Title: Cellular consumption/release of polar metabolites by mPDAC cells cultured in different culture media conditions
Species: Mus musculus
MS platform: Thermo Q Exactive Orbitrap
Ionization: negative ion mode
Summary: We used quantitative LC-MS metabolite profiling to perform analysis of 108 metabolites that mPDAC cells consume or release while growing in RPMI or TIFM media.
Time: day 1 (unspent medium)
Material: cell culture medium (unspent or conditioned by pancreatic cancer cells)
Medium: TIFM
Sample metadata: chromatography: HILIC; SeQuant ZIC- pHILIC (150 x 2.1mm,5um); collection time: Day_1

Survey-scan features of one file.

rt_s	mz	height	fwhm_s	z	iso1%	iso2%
304	423.972	2.8e4	7	-	-	-
306	160.009	7.4e4	14	-	-	-
306	159.495	3.2e4	6	-	-	-
306	237.952	2.0e4	18	-	-	-
306	553.758	2.0e4	8	-	-	-
307	76.971	1.3e5	5	-	-	-
307	83.037	3.6e4	17	-	-	-
307	122.026	3.2e4	25	-	-	-
308	313.934	3.2e4	24	-	-	-
308	290.132	2.0e4	17	-	-	-
308	399.061	1.9e4	24	-	-	-
309	235.956	2.2e5	19	-	-	-
309	392.072	1.2e5	18	1	15	-
309	320.898	3.3e4	20	-	-	-
309	159.497	3.1e4	6	-	-	-
309	147.031	2.9e4	12	-	-	-
309	148.045	2.7e4	10	-	-	-
309	113.050	2.7e4	13	-	-	-
310	281.101	1.1e5	12	-	-	-
310	322.080	5.6e4	18	-	-	-
310	437.217	2.4e4	13	-	-	-
310	240.087	2.3e4	14	-	-	-
310	401.102	2.2e4	18	-	-	-
310	321.083	2.2e4	12	-	-	-
310	334.995	2.0e4	10	-	-	-
312	149.048	4.9e4	16	-	-	-
312	210.933	3.3e4	19	-	-	-
312	236.955	2.6e4	17	-	-	-
312	104.004	2.3e4	11	-	-	-
312	94.972	2.1e4	17	-	-	-
313	400.058	7.4e4	23	1	17	-
313	226.132	2.4e4	11	-	-	-
314	82.955	2.4e5	5	-	-	-
314	129.020	5.6e4	21	-	-	-
314	409.088	2.4e4	12	-	-	-
314	148.045	2.3e4	10	-	-	-
314	162.961	2.3e4	17	-	-	-
315	134.037	6.8e4	16	-	-	-
315	423.944	3.1e4	8	-	-	-
315	334.969	2.0e4	8	-	-	-
315	152.048	1.9e4	16	-	-	-
316	334.900	5.1e4	11	-	-	-
318	302.067	4.3e4	12	-	-	-
318	157.088	2.2e4	21	-	-	-
319	76.971	1.5e5	12	-	-	-
319	258.918	1.1e5	10	-	-	-
319	462.177	4.2e4	14	-	-	-
319	257.921	3.4e4	11	-	-	-
320	84.952	2.1e5	7	-	-	-
320	338.040	1.4e5	28	1	19	10
320	145.025	7.8e4	18	-	-	-
320	423.935	3.3e4	8	-	-	-
320	243.082	3.0e4	18	-	-	-
320	260.062	2.4e4	11	-	-	-
321	227.999	3.6e4	17	-	-	-
321	336.330	2.1e4	25	-	-	-
321	292.202	2.1e4	14	-	-	-
322	173.103	5.4e4	18	-	-	-
322	164.064	2.4e4	16	-	-	-
324	84.952	1.7e5	6	-	-	-
324	153.088	7.4e4	16	-	-	-
325	135.069	1.3e5	17	-	-	-
326	88.041	2.5e4	19	-	-	-
326	115.922	2.3e4	45	-	-	-
327	265.046	1.0e5	18	1	18	-
327	327.047	7.3e4	20	-	-	-
327	77.015	6.1e4	42	-	-	-
327	555.243	5.5e4	22	1	36	-
327	286.070	4.6e4	10	-	-	-
327	472.070	2.6e4	11	-	-	-
327	104.004	2.4e4	25	-	-	-
327	637.601	2.1e4	17	-	-	-
327	127.159	2.1e4	10	-	-	-
328	348.071	2.1e5	19	1	13	-
328	495.121	1.8e5	12	1	22	-
328	487.136	1.2e5	13	1	25	-
328	133.062	9.1e4	17	-	-	-
328	481.198	7.7e4	19	-	-	-
328	342.990	6.8e4	16	-	-	-
328	305.039	5.1e4	23	-	-	-
328	94.985	4.7e4	13	-	-	-
328	200.058	4.2e4	11	-	-	-
328	415.070	3.6e4	13	-	-	-
328	669.090	3.5e4	12	-	-	-
328	438.979	3.5e4	19	-	-	-
328	365.050	2.8e4	20	-	-	-
328	509.117	2.6e4	14	-	-	-
328	443.028	2.1e4	20	-	-	-
328	179.087	2.1e4	24	-	-	-
328	140.036	2.0e4	23	-	-	-
328	116.026	1.9e4	83	-	-	-
329	279.041	2.4e5	16	1	11	35
329	361.001	1.2e5	17	1	18	-
329	147.046	5.9e4	17	-	-	-
329	569.259	5.6e4	20	-	-	-
329	494.125	4.7e4	11	-	-	-
329	164.080	3.7e4	14	-	-	-
329	381.009	3.6e4	20	-	-	-
329	637.960	3.2e4	6	-	-	-
329	112.018	2.6e4	12	-	-	-
329	73.635	2.0e4	14	-	-	-
331	170.033	3.4e4	17	-	-	-
331	591.110	2.3e4	10	-	-	-
332	322.991	1.8e5	20	1	10	92
332	76.971	1.5e5	13	-	-	-
332	425.017	1.0e5	20	-	-	-
332	304.081	7.5e4	17	-	-	-
332	355.048	2.2e4	19	-	-	-
332	253.077	2.0e4	19	-	-	-
332	287.072	1.9e4	16	-	-	-
333	502.994	4.4e4	19	-	-	-
333	424.020	3.4e4	24	-	-	-
333	244.061	2.8e4	17	-	-	-
333	541.226	2.2e4	22	-	-	-
334	265.077	4.9e4	20	-	-	-
334	115.004	3.4e4	16	-	-	-
334	181.052	3.4e4	17	-	-	-
334	423.946	3.0e4	13	-	-	-
334	326.044	2.5e4	14	-	-	-
334	110.026	2.1e4	23	-	-	-
335	325.047	5.5e4	17	-	-	-
335	598.983	2.6e4	22	-	-	-
335	509.221	2.5e4	16	-	-	-
337	386.124	1.0e5	12	1	19	-
337	583.274	2.6e4	22	-	-	-
337	118.928	2.4e4	26	-	-	-
337	426.018	2.2e4	29	-	-	-
337	173.047	2.0e4	26	-	-	-
337	93.010	2.0e4	23	-	-	-
338	277.966	4.0e4	31	-	-	-
338	137.942	2.8e4	16	-	-	-
339	392.144	1.2e5	13	-	-	-
339	159.493	3.3e4	13	-	-	-
339	587.147	3.1e4	11	-	-	-
340	135.946	5.8e4	29	-	-	-
340	196.030	4.2e4	17	-	-	-
340	210.933	3.3e4	30	-	-	-
340	233.926	2.6e4	33	-	-	-
341	273.885	1.1e5	38	-	-	-
341	174.956	7.0e4	38	-	-	-
341	166.083	6.4e4	37	-	-	-
341	423.934	4.5e4	10	-	-	-
341	637.965	2.6e4	13	-	-	-
341	393.997	2.0e4	13	-	-	-
343	76.971	1.7e5	27	-	-	-
343	232.927	1.1e5	36	-	-	-
343	196.905	1.0e5	33	-	-	-
343	208.936	7.7e4	34	-	-	-
343	252.886	7.1e4	30	-	-	-
343	209.117	7.0e4	16	-	-	-
343	147.069	6.4e4	16	-	-	-
343	310.905	3.5e4	33	-	-	-
343	270.891	3.3e4	26	-	-	-
343	93.048	3.1e4	16	-	-	-
343	178.020	2.4e4	10	-	-	-
343	400.017	2.2e4	14	-	-	-
344	322.039	2.5e5	12	1	11	-
344	316.019	2.0e5	12	1	12	8
344	343.075	1.8e5	31	-	-	-
344	350.863	9.6e4	26	1	30	19
344	91.041	9.0e4	16	-	-	-
344	411.093	7.4e4	30	1	18	-
344	244.966	4.8e4	210	-	-	-
344	198.025	3.6e4	14	-	-	-
344	115.004	2.4e4	6	-	-	-
344	662.399	2.0e4	11	-	-	-
344	104.004	1.9e4	8	-	-	-
345	74.024	9.3e4	7	-	-	-
345	254.884	9.0e4	29	-	-	-
345	80.012	8.7e4	39	-	-	-
345	140.073	2.7e4	48	-	-	-
345	181.030	2.3e4	20	-	-	-
346	119.051	8.0e4	14	-	-	-
346	154.949	7.4e4	40	-	-	-
346	115.005	3.2e4	8	-	-	-
346	278.092	2.8e4	13	-	-	-
346	94.973	2.7e4	16	-	-	-
346	499.153	2.4e4	11	-	-	-
347	379.104	7.3e4	13	1	15	-
347	336.901	7.2e4	43	1	35	-
347	106.051	4.0e4	15	-	-	-
347	163.064	3.7e4	15	-	-	-
347	324.036	2.3e4	12	-	-	-
347	262.979	2.0e4	21	-	-	-
349	131.038	1.2e5	15	-	-	-
349	173.959	9.2e4	36	1	21	-
349	74.024	6.7e4	6	-	-	-
349	188.094	4.6e4	34	-	-	-
349	344.079	4.3e4	26	-	-	-
349	114.935	3.6e4	20	-	-	-
349	517.041	3.3e4	19	-	-	-
349	109.059	2.1e4	12	-	-	-
349	137.988	2.1e4	27	-	-	-
349	335.000	2.0e4	8	-	-	-
350	258.923	5.6e4	36	-	-	-
350	96.986	5.6e4	142	-	-	-
350	337.018	4.9e4	19	-	-	-
350	337.030	3.0e4	19	-	-	-
350	414.879	2.9e4	18	-	-	-
350	272.075	1.9e4	11	-	-	-
